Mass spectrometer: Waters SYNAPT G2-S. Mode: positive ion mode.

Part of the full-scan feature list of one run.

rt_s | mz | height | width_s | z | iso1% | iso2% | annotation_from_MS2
375 | 118.0865 | 3.6e3 | 88 | 1 | 16 | - |
375 | 327.1403 | 2.2e3 | 20 | 1 | 19 | - |
375 | 639.2868 | 2.2e3 | 15 | - | - | - |
375 | 601.3295 | 1.3e3 | 15 | - | - | - |
375 | 597.1027 | 1.3e3 | 20 | 1 | 29 | - |
378 | 137.0460 | 7.3e5 | 20 | 1 | 5 | - |
378 | 291.0690 | 2.5e4 | 24 | 1 | 10 | - |
378 | 269.0872 | 1.6e4 | 20 | 1 | 11 | - |
378 | 119.0355 | 1.6e4 | 20 | 1 | 6 | - |
378 | 159.0275 | 9.9e3 | 28 | 1 | 5 | - |
378 | 559.1468 | 9.3e3 | 24 | 1 | 19 | - | C20H24N8NaO10+
378 | 175.0016 | 4.6e3 | 28 | 1 | 11 | 12 |
378 | 240.2317 | 2.8e3 | 48 | 1 | 19 | - |
378 | 150.0774 | 1.9e3 | 20 | - | - | - |
378 | 581.3039 | 1.9e3 | 17 | - | - | - |
378 | 134.1176 | 1.9e3 | 133 | - | - | - |
378 | 120.0192 | 1.6e3 | 20 | - | - | - |
378 | 235.0133 | 1.3e3 | 24 | - | - | - |
378 | 596.3515 | 1.3e3 | 20 | - | - | - |
382 | 307.0429 | 9.1e4 | 28 | 1 | 12 | 8 |
382 | 305.1589 | 4.8e3 | 15 | - | - | - |
382 | 173.0804 | 4.7e3 | 20 | - | - | - |
382 | 555.2901 | 2.7e3 | 15 | 1 | 29 | - |
382 | 188.1755 | 2.5e3 | 40 | - | - | - |
382 | 313.2726 | 2.0e3 | 15 | - | - | - |
382 | 666.3877 | 1.3e3 | 25 | - | - | - |
382 | 313.0504 | 1.2e3 | 28 | - | - | - |
382 | 537.2798 | 1.2e3 | 15 | - | - | - |
387 | 232.1538 | 3.9e4 | 20 | 1 | 13 | 2 |
387 | 329.0247 | 3.5e3 | 28 | 1 | 11 | - |
387 | 577.2773 | 3.0e3 | 20 | - | - | - |
387 | 467.1876 | 1.4e3 | 33 | - | - | - |
387 | 398.1727 | 1.4e3 | 17 | - | - | - |
387 | 288.1789 | 1.3e3 | 20 | - | - | - |
387 | 635.0584 | 1.3e3 | 20 | - | - | - |
390 | 120.0811 | 9.8e4 | 17 | 1 | 9 | - |
390 | 103.0546 | 1.5e4 | 17 | - | - | - |
390 | 166.0861 | 7.5e3 | 17 | 1 | 13 | - |
390 | 118.0654 | 7.0e3 | 28 | - | - | - |
390 | 379.1351 | 3.0e3 | 21 | - | - | - |
390 | 423.1603 | 1.9e3 | 20 | - | - | - |
390 | 241.9974 | 1.8e3 | 17 | - | - | - |
390 | 149.0598 | 1.7e3 | 17 | - | - | - |
390 | 119.0702 | 1.6e3 | 12 | - | - | - |
390 | 131.0491 | 1.4e3 | 17 | - | - | - |
390 | 341.1789 | 1.3e3 | 21 | - | - | - |
395 | 382.1781 | 4.5e4 | 28 | 1 | 21 | 7 |
395 | 185.0980 | 8.3e3 | 24 | - | - | - |
395 | 335.1089 | 2.4e3 | 17 | - | - | - |
395 | 282.0485 | 1.6e3 | 28 | - | - | - |
395 | 319.1343 | 1.4e3 | 17 | - | - | - |
398 | 645.3306 | 9.5e3 | 17 | 1 | 35 | - |
398 | 132.1022 | 3.2e3 | 28 | - | - | - |
398 | 623.3456 | 3.2e3 | 17 | 1 | 15 | - |
398 | 625.3625 | 1.8e3 | 13 | - | - | - |
398 | 683.2838 | 1.4e3 | 25 | 1 | 34 | - |
403 | 158.1178 | 6.4e5 | 20 | 1 | 7 | 1 |
403 | 188.0705 | 2.6e4 | 20 | 1 | 12 | - | C11H10NO2+
403 | 146.0603 | 1.5e4 | 15 | 1 | 11 | - |
403 | 420.1339 | 9.7e3 | 28 | 1 | 27 | - |
403 | 144.0808 | 5.1e3 | 15 | 1 | 15 | - |
403 | 621.3311 | 4.1e3 | 15 | 1 | 36 | - |
403 | 196.0730 | 2.6e3 | 15 | - | - | - |
403 | 170.0594 | 2.5e3 | 20 | - | - | - |
403 | 597.3301 | 2.1e3 | 15 | 1 | 28 | - |
403 | 159.0917 | 2.1e3 | 20 | - | - | - |
403 | 180.0999 | 1.6e3 | 20 | - | - | - |
403 | 112.1127 | 1.5e3 | 20 | - | - | - |
407 | 338.1888 | 2.5e4 | 28 | 1 | 20 | 8 |
407 | 170.0812 | 6.1e3 | 12 | - | - | - |
407 | 332.2059 | 3.4e3 | 17 | - | - | - |
407 | 404.1604 | 3.1e3 | 28 | 1 | 32 | - |
407 | 281.0082 | 1.6e3 | 20 | - | - | - |
410 | 301.1428 | 3.0e3 | 12 | - | - | - |
410 | 126.0918 | 2.6e3 | 20 | - | - | - |
410 | 323.1239 | 1.5e3 | 17 | - | - | - |
410 | 806.5683 | 1.3e3 | 48 | - | - | - |
410 | 758.5591 | 1.3e3 | 45 | 1 | 65 | - |
415 | 244.0789 | 9.6e3 | 17 | 1 | 11 | - |
415 | 260.0524 | 7.5e3 | 13 | - | - | - |
415 | 138.0550 | 4.4e3 | 16 | - | - | - |
415 | 230.0697 | 3.6e3 | 17 | - | - | - |
415 | 208.0134 | 2.1e3 | 17 | - | - | - |
415 | 214.0926 | 2.0e3 | 17 | - | - | - |
415 | 176.0663 | 1.5e3 | 17 | - | - | - |
415 | 186.0762 | 1.4e3 | 16 | - | - | - |
415 | 192.0404 | 1.3e3 | 17 | - | - | - |
418 | 176.8753 | 1.5e3 | 25 | - | - | - |
423 | 104.1075 | 1.4e5 | 28 | 1 | 6 | 1 |
423 | 144.1021 | 4.4e4 | 16 | 1 | 7 | 1 |
423 | 182.0579 | 3.5e3 | 16 | - | - | - |
423 | 166.0844 | 1.3e3 | 16 | - | - | - |
431 | 153.0410 | 6.0e3 | 16 | - | - | - |
431 | 218.1384 | 2.4e3 | 20 | - | - | - |
431 | 221.1856 | 1.5e3 | 15 | - | - | - |
431 | 200.0762 | 1.5e3 | 16 | - | - | - |
435 | 118.0866 | 4.8e5 | 31 | 1 | 5 | - |
435 | 156.0423 | 3.5e4 | 23 | 1 | 6 | 8 |
435 | 152.0570 | 2.1e4 | 16 | - | - | - |
435 | 140.0685 | 1.9e4 | 20 | 1 | 6 | - |
435 | 257.1468 | 1.1e4 | 16 | - | - | - | C10H22N2NaO4+
435 | 273.1205 | 5.0e3 | 16 | 1 | 11 | - | C10H22KN2O4+
435 | 322.0535 | 4.4e3 | 12 | - | - | - |
435 | 216.0539 | 3.7e3 | 16 | - | - | - |
435 | 112.0527 | 3.1e3 | 20 | - | - | - |
435 | 220.1176 | 2.6e3 | 16 | - | - | - |
435 | 235.1648 | 2.5e3 | 16 | - | - | - |
435 | 135.0305 | 2.3e3 | 15 | - | - | - |
435 | 136.0145 | 2.3e3 | 16 | - | - | - |
435 | 306.0802 | 1.9e3 | 12 | - | - | - |
435 | 110.0351 | 1.5e3 | 16 | - | - | - |
435 | 251.0089 | 1.2e3 | 16 | - | - | - |
438 | 228.9519 | 2.4e3 | 25 | - | - | - |
443 | 133.0318 | 2.7e3 | 20 | - | - | - |
451 | 195.0359 | 3.2e3 | 23 | - | - | - |
455 | 799.2444 | 4.5e3 | 41 | - | - | - |
455 | 158.1174 | 1.9e3 | 44 | - | - | - |
459 | 800.2442 | 4.2e3 | 31 | 1 | 80 | 39 |
459 | 178.1438 | 1.9e3 | 28 | - | - | - |
459 | 238.0926 | 1.3e3 | 25 | - | - | - |
463 | 230.1862 | 1.2e4 | 16 | - | - | - |
463 | 200.1216 | 9.9e3 | 16 | 1 | 11 | - |
463 | 141.0484 | 4.1e3 | 20 | 1 | 13 | - |
463 | 229.1544 | 3.3e3 | 56 | - | - | - |
463 | 244.1106 | 2.3e3 | 16 | - | - | - |
463 | 511.8990 | 1.3e3 | 48 | - | - | - |
466 | 137.0715 | 4.0e3 | 12 | - | - | - |
466 | 364.9031 | 3.6e3 | 40 | 1 | 12 | 33 |
466 | 276.1803 | 3.1e3 | 20 | - | - | - |
474 | 138.0553 | 1.3e5 | 21 | 1 | 7 | 1 |
474 | 120.1023 | 6.1e4 | 21 | 1 | 6 | - |
474 | 102.0918 | 2.2e4 | 21 | 1 | 6 | - |
474 | 134.1178 | 3.6e3 | 36 | - | - | - |
474 | 495.9253 | 1.7e3 | 33 | - | - | - |
474 | 119.1183 | 1.3e3 | 16 | - | - | - |
479 | 262.1643 | 6.9e4 | 16 | 1 | 13 | 2 |
479 | 122.0717 | 1.6e4 | 16 | 1 | 7 | - |
479 | 379.1420 | 1.5e4 | 16 | 1 | 24 | - |
479 | 144.0480 | 1.3e4 | 16 | - | - | - |
479 | 335.1528 | 1.1e4 | 16 | 1 | 21 | - |
479 | 265.1113 | 6.1e3 | 16 | - | - | - | C12H17N4OS+
479 | 201.9335 | 5.6e3 | 52 | - | - | - |
479 | 174.1127 | 2.9e3 | 20 | 1 | 13 | - |
479 | 348.9291 | 2.7e3 | 56 | - | - | - |
479 | 417.0979 | 1.9e3 | 16 | - | - | - |
479 | 212.1024 | 1.9e3 | 16 | - | - | - |
479 | 332.9553 | 1.4e3 | 56 | - | - | - |
483 | 204.1229 | 1.3e5 | 17 | 1 | 9 | 1 |
483 | 145.0499 | 1.5e4 | 17 | - | - | - |
483 | 160.0970 | 5.5e3 | 20 | - | - | - |
483 | 281.0495 | 3.0e3 | 32 | - | - | - |
483 | 124.0246 | 2.4e3 | 76 | - | - | - |
483 | 216.0541 | 2.4e3 | 17 | - | - | - |
483 | 233.0629 | 2.0e3 | 23 | - | - | - |
483 | 169.9858 | 1.6e3 | 48 | - | - | - |
483 | 310.9629 | 1.4e3 | 28 | - | - | - |
483 | 473.9337 | 1.3e3 | 20 | - | - | - |
483 | 457.9616 | 1.2e3 | 40 | - | - | - |
487 | 136.0760 | 1.3e4 | 15 | - | - | - |
487 | 119.0497 | 8.4e3 | 15 | - | - | - |
487 | 165.0548 | 7.5e3 | 15 | 1 | 11 | - |
487 | 123.0445 | 6.2e3 | 15 | - | - | - |
487 | 147.0444 | 5.3e3 | 15 | - | - | - |
487 | 398.0278 | 4.8e3 | 23 | - | - | - |
487 | 182.0810 | 3.5e3 | 15 | - | - | - |
487 | 435.9814 | 1.9e3 | 36 | - | - | - |
487 | 194.1540 | 1.9e3 | 68 | - | - | - |
487 | 326.9455 | 1.6e3 | 17 | - | - | - |
487 | 240.2323 | 1.5e3 | 52 | - | - | - |
487 | 686.0092 | 1.4e3 | 36 | - | - | - |
487 | 118.0657 | 1.2e3 | 15 | - | - | - |
491 | 126.0223 | 6.3e4 | 23 | 1 | 4 | 5 |
491 | 108.0118 | 1.1e4 | 23 | - | - | - |
491 | 413.9997 | 1.0e4 | 20 | 1 | 9 | 17 |
491 | 773.0737 | 7.1e3 | 17 | 1 | 11 | 23 |
491 | 288.9838 | 7.0e3 | 20 | - | - | - |
491 | 163.9692 | 6.1e3 | 28 | - | - | - |
491 | 188.1282 | 4.4e3 | 17 | - | - | - |
491 | 251.0363 | 3.9e3 | 20 | - | - | - |
491 | 376.0507 | 3.6e3 | 17 | - | - | - |
491 | 163.9781 | 3.4e3 | 20 | - | - | - |
491 | 539.0185 | 3.3e3 | 20 | - | - | - |
491 | 148.0041 | 3.1e3 | 20 | - | - | - |
491 | 811.0271 | 3.0e3 | 20 | - | - | - |
491 | 501.0645 | 2.9e3 | 17 | - | - | - |
491 | 185.9595 | 2.8e3 | 56 | - | - | - |
491 | 273.0175 | 2.5e3 | 20 | - | - | - |
491 | 789.0434 | 2.5e3 | 20 | - | - | - |
491 | 523.0455 | 2.2e3 | 20 | - | - | - |
491 | 189.0178 | 1.9e3 | 20 | - | - | - |
491 | 273.0048 | 1.8e3 | 20 | - | - | - |
491 | 451.9555 | 1.8e3 | 20 | - | - | - |
491 | 795.0542 | 1.6e3 | 20 | - | - | - |
491 | 171.1493 | 1.5e3 | 72 | - | - | - |
491 | 626.0773 | 1.5e3 | 17 | - | - | - |
491 | 144.1381 | 1.5e3 | 17 | - | - | - |
491 | 188.1756 | 1.3e3 | 28 | - | - | - |
491 | 848.9798 | 1.3e3 | 20 | - | - | - |
494 | 398.0187 | 2.0e3 | 28 | 1 | 38 | 45 |
499 | 759.2181 | 9.4e3 | 76 | - | - | - |
499 | 833.2375 | 8.1e3 | 61 | - | - | - |
499 | 168.0439 | 4.0e3 | 16 | - | - | - |
499 | 344.0309 | 3.4e3 | 20 | - | - | - |
499 | 148.0972 | 3.3e3 | 20 | - | - | - |
499 | 205.0678 | 2.5e3 | 20 | - | - | - |
499 | 141.0664 | 1.8e3 | 36 | - | - | - |
499 | 186.0761 | 1.8e3 | 23 | - | - | - |
499 | 328.0544 | 1.6e3 | 20 | - | - | - |
499 | 152.0712 | 1.5e3 | 16 | - | - | - |
499 | 158.9964 | 1.5e3 | 23 | - | - | - |
499 | 139.0508 | 1.3e3 | 16 | - | - | - |
503 | 123.0556 | 4.7e3 | 16 | - | - | - |
503 | 130.0865 | 4.0e3 | 16 | 1 | 8 | - |
503 | 111.0556 | 3.2e3 | 21 | - | - | - |
503 | 202.0685 | 2.1e3 | 21 | - | - | - |
503 | 226.1801 | 1.8e3 | 52 | 1 | 12 | - |
507 | 248.1490 | 3.8e5 | 16 | 1 | 10 | 1 |
507 | 203.0523 | 2.2e4 | 16 | 1 | 8 | - |
507 | 189.0757 | 1.5e4 | 16 | 1 | 8 | 2 |
507 | 110.0716 | 8.6e3 | 16 | - | - | - |
507 | 156.0768 | 3.9e3 | 13 | - | - | - |
507 | 157.0612 | 3.5e3 | 21 | - | - | - |
507 | 103.0392 | 2.7e3 | 16 | - | - | - |
507 | 130.0503 | 2.4e3 | 16 | - | - | - |
507 | 187.0789 | 1.3e3 | 16 | - | - | - |
511 | 684.1998 | 9.8e3 | 48 | 1 | 66 | - |
511 | 212.1041 | 1.8e3 | 20 | - | - | - |
516 | 758.2179 | 1.4e4 | 76 | - | - | - |
516 | 832.2363 | 9.6e3 | 68 | - | - | - |
516 | 760.2171 | 8.3e3 | 76 | 1 | 52 | 22 |
516 | 116.0709 | 7.6e3 | 15 | - | - | - |
516 | 834.2350 | 7.2e3 | 53 | 1 | 51 | - |
516 | 162.1125 | 6.0e3 | 20 | - | - | - |
516 | 219.0254 | 5.2e3 | 23 | - | - | - |
516 | 218.1382 | 2.1e3 | 23 | - | - | - |
516 | 134.0812 | 2.0e3 | 20 | - | - | - |
519 | 204.1340 | 6.9e4 | 16 | 1 | 8 | 1 |
519 | 158.1289 | 4.8e3 | 20 | - | - | - |
527 | 176.1281 | 2.2e4 | 24 | 1 | 10 | - |
531 | 176.8753 | 1.8e5 | 28 | 1 | 1 | 20 |
531 | 186.1060 | 1.5e5 | 17 | 1 | 10 | 4 |
531 | 268.0512 | 1.5e5 | 17 | 1 | 10 | 11 |
531 | 230.0954 | 9.7e4 | 17 | 1 | 10 | 5 | C9H16N3O2S+
531 | 127.0327 | 2.7e4 | 17 | 1 | 6 | - |
531 | 164.9884 | 2.6e4 | 17 | 1 | 7 | 10 |
531 | 306.0069 | 1.9e4 | 17 | - | - | - |
531 | 184.0901 | 1.7e4 | 25 | 1 | 16 | 7 |
531 | 457.1665 | 1.6e4 | 17 | 1 | 24 | - |
531 | 180.9831 | 1.2e4 | 17 | - | - | - |
531 | 224.0614 | 8.3e3 | 17 | - | - | - |
531 | 495.1228 | 7.3e3 | 17 | 1 | 21 | - |
531 | 240.8999 | 5.8e3 | 17 | - | - | - |
531 | 246.9338 | 5.2e3 | 17 | - | - | - |
531 | 208.9778 | 5.1e3 | 17 | - | - | - |
531 | 454.6961 | 4.4e3 | 25 | - | - | - |
531 | 245.1061 | 4.4e3 | 17 | - | - | - |
531 | 283.0614 | 3.7e3 | 17 | - | - | - |
531 | 508.6633 | 3.7e3 | 25 | - | - | - |
531 | 180.8717 | 3.0e3 | 25 | - | - | - |
531 | 705.1282 | 3.0e3 | 37 | - | - | - |
531 | 228.0804 | 2.9e3 | 21 | 1 | 17 | - |
531 | 372.7501 | 2.9e3 | 25 | - | - | - |
531 | 316.7850 | 2.6e3 | 28 | - | - | - |
531 | 412.7633 | 1.8e3 | 28 | - | - | - |
531 | 310.1149 | 1.7e3 | 17 | - | - | - |
531 | 436.7241 | 1.7e3 | 37 | - | - | - |
531 | 550.6749 | 1.5e3 | 21 | - | - | - |
531 | 136.9406 | 1.5e3 | 21 | - | - | - |
531 | 182.9806 | 1.5e3 | 21 | - | - | - |
531 | 201.1162 | 1.5e3 | 17 | - | - | - |
531 | 117.0549 | 1.5e3 | 20 | - | - | - |
531 | 754.5636 | 1.3e3 | 25 | - | - | - |
531 | 177.1293 | 1.2e3 | 24 | - | - | - |
536 | 245.1605 | 1.0e4 | 20 | 1 | 14 | - |
536 | 452.6977 | 8.7e3 | 25 | - | - | - |
536 | 314.7861 | 7.3e3 | 28 | - | - | - |
536 | 370.7526 | 6.3e3 | 25 | - | - | - |
536 | 779.1470 | 6.1e3 | 32 | 1 | 73 | 70 |
536 | 590.6090 | 4.2e3 | 25 | 1 | 38 | 69 |
536 | 160.9015 | 3.8e3 | 43 | - | - | - |
536 | 297.1430 | 2.3e3 | 12 | - | - | - |
536 | 706.1303 | 2.3e3 | 28 | - | - | - |
536 | 510.6611 | 2.1e3 | 28 | - | - | - |
536 | 707.1274 | 1.8e3 | 28 | 1 | 51 | - |
536 | 456.6938 | 1.6e3 | 21 | - | - | - |
536 | 652.6089 | 1.6e3 | 28 | - | - | - |
536 | 554.6545 | 1.4e3 | 21 | - | - | - |
536 | 692.5636 | 1.4e3 | 25 | - | - | - |
536 | 468.7282 | 1.3e3 | 25 | - | - | - |
539 | 100.0762 | 3.7e3 | 28 | - | - | - |
539 | 752.5683 | 1.3e3 | 28 | - | - | - |
544 | 160.0969 | 3.7e4 | 28 | 1 | 8 | - | C7H14NO3+
544 | 344.2054 | 2.9e3 | 15 | - | - | - |
544 | 233.0781 | 1.9e3 | 45 | - | - | - |
547 | 143.0818 | 2.6e4 | 20 | - | - | - |
547 | 241.1542 | 5.6e3 | 45 | 1 | 15 | - |
547 | 224.1280 | 1.3e3 | 45 | - | - | - |
547 | 321.1298 | 1.2e3 | 48 | - | - | - |
551 | 275.1595 | 1.3e4 | 15 | - | - | - |
551 | 417.2440 | 8.1e3 | 15 | - | - | - |
551 | 284.3304 | 1.7e3 | 169 | - | - | - |
551 | 194.1176 | 1.6e3 | 41 | - | - | - |
551 | 365.1559 | 1.2e3 | 57 | - | - | - |
556 | 192.1229 | 4.4e3 | 23 | - | - | - |
556 | 169.1337 | 2.7e3 | 37 | - | - | - |
559 | 186.1116 | 1.2e4 | 17 | 1 | 13 | - |
559 | 189.1594 | 2.4e3 | 33 | - | - | - |
559 | 130.0865 | 1.5e3 | 33 | - | - | - |
559 | 178.1071 | 1.4e3 | 17 | - | - | - |
559 | 187.1437 | 1.3e3 | 28 | - | - | - |
559 | 150.1123 | 1.2e3 | 23 | - | - | - |
564 | 129.0661 | 2.3e4 | 17 | - | - | - |
564 | 132.1023 | 5.0e3 | 17 | - | - | - |
564 | 240.2318 | 3.5e3 | 25 | - | - | - |
564 | 194.1540 | 2.6e3 | 21 | - | - | - |
564 | 195.9771 | 2.3e3 | 17 | - | - | - |
564 | 213.1232 | 2.2e3 | 17 | - | - | - |
564 | 126.0913 | 1.7e3 | 23 | - | - | - |
564 | 268.2626 | 1.4e3 | 21 | - | - | - |
564 | 114.0917 | 1.2e3 | 21 | - | - | - |
567 | 469.0945 | 4.6e4 | 12 | 1 | 17 | 10 |
567 | 154.1342 | 1.7e4 | 13 | - | - | - |
567 | 137.0461 | 6.2e3 | 25 | - | - | - |
567 | 124.0871 | 3.6e3 | 16 | - | - | - |
567 | 261.1258 | 1.5e3 | 12 | - | - | - |
576 | 162.1128 | 3.3e6 | 25 | 1 | 7 | 1 | C7H16NO3+
576 | 103.0395 | 2.1e5 | 25 | 1 | 4 | 1 |
576 | 102.0918 | 5.1e4 | 25 | 1 | 7 | - |
576 | 162.4494 | 3.6e3 | 20 | - | - | - |
576 | 162.4690 | 2.6e3 | 15 | - | - | - |
576 | 162.4576 | 1.8e3 | 28 | - | - | - |
576 | 323.2169 | 1.5e3 | 12 | - | - | - |
579 | 162.1993 | 4.9e3 | 15 | - | - | - |
579 | 162.2873 | 4.2e3 | 15 | - | - | - |
579 | 162.1467 | 3.5e3 | 15 | - | - | - |
579 | 170.0323 | 2.5e3 | 20 | - | - | - |
579 | 162.1822 | 2.4e3 | 15 | - | - | - |
579 | 162.4254 | 2.4e3 | 20 | - | - | - |
579 | 162.4330 | 2.0e3 | 25 | - | - | - |
579 | 162.4148 | 1.9e3 | 25 | - | - | - |
579 | 162.3615 | 1.6e3 | 20 | - | - | - |
579 | 162.3858 | 1.6e3 | 20 | - | - | - |
579 | 162.3689 | 1.5e3 | 20 | - | - | - |
579 | 162.4032 | 1.4e3 | 28 | - | - | - |
579 | 162.2146 | 1.4e3 | 23 | - | - | - |
579 | 162.2409 | 1.3e3 | 23 | 2 | 16 | - |
584 | 162.3553 | 2.1e3 | 20 | - | - | - |
584 | 203.1388 | 1.8e3 | 16 | - | - | - |
584 | 162.3259 | 1.7e3 | 20 | - | - | - |
587 | 132.0771 | 6.4e4 | 16 | 1 | 5 | - |
587 | 144.1020 | 4.0e3 | 21 | - | - | - |
587 | 316.1744 | 2.6e3 | 28 | - | - | - |
592 | 190.1435 | 1.5e4 | 16 | 1 | 10 | - |
592 | 835.2349 | 5.0e3 | 254 | 1 | 51 | - |
592 | 302.1583 | 4.1e3 | 13 | - | - | - |
595 | 118.0866 | 1.1e4 | 28 | - | - | - |
595 | 100.0760 | 4.1e3 | 16 | - | - | - |
595 | 118.0615 | 2.1e3 | 15 | - | - | - |
595 | 192.1226 | 2.0e3 | 41 | - | - | - |
600 | 190.1182 | 3.8e3 | 15 | - | - | - |
604 | 304.1746 | 1.7e5 | 12 | 1 | 14 | - |
604 | 130.0502 | 6.5e4 | 16 | - | - | - |
604 | 385.1276 | 5.7e4 | 16 | 1 | 18 | - | C14H21N6O5S+
604 | 136.0621 | 1.7e4 | 16 | 1 | 6 | - |
604 | 745.4164 | 1.6e4 | 12 | 1 | 37 | - |
604 | 146.0925 | 1.2e4 | 16 | - | - | - |
604 | 250.0738 | 1.1e4 | 12 | - | - | - |
604 | 222.9879 | 6.8e3 | 20 | - | - | - |
604 | 134.0273 | 6.7e3 | 12 | - | - | - |
604 | 147.0766 | 4.3e3 | 16 | - | - | - |
604 | 129.0659 | 3.5e3 | 20 | - | - | - |
604 | 124.0872 | 3.4e3 | 32 | - | - | - |
604 | 207.0139 | 3.3e3 | 16 | - | - | - |
604 | 170.0924 | 2.7e3 | 33 | - | - | - |
607 | 229.1544 | 1.1e4 | 15 | 1 | 15 | - |
607 | 276.1551 | 3.4e3 | 12 | - | - | - |
607 | 236.1487 | 2.7e3 | 20 | - | - | - |
607 | 761.4091 | 1.7e3 | 15 | - | - | - |
607 | 422.1040 | 1.5e3 | 15 | - | - | - |
612 | 110.0716 | 4.8e4 | 20 | 1 | 5 | - |
612 | 359.2028 | 3.8e4 | 17 | 1 | 17 | 3 |
612 | 176.1031 | 3.1e4 | 17 | 1 | 9 | - |
612 | 156.0769 | 3.0e4 | 20 | 1 | 8 | 3 |
612 | 231.1699 | 8.8e3 | 17 | - | - | - |
612 | 216.1226 | 6.0e3 | 17 | - | - | - |
612 | 130.0978 | 5.5e3 | 17 | - | - | - |
612 | 189.1595 | 1.5e3 | 32 | - | - | - |
615 | 146.1179 | 1.2e5 | 21 | 1 | 8 | - |
615 | 334.1851 | 8.0e4 | 12 | 1 | 16 | - |
615 | 288.1431 | 3.1e3 | 25 | 1 | 20 | - |
615 | 123.0557 | 3.1e3 | 32 | - | - | - |
615 | 213.1232 | 2.2e3 | 36 | - | - | - |
615 | 244.0748 | 1.4e3 | 13 | - | - | - |
615 | 216.0152 | 1.4e3 | 17 | - | - | - |
620 | 248.1126 | 2.1e4 | 13 | - | - | - |
620 | 217.1288 | 9.0e3 | 17 | - | - | - |
620 | 288.2274 | 3.7e3 | 17 | - | - | - |
620 | 160.9015 | 1.4e3 | 20 | - | - | - |
624 | 332.1697 | 1.2e4 | 13 | - | - | - |
624 | 176.1280 | 7.2e3 | 20 | - | - | - |
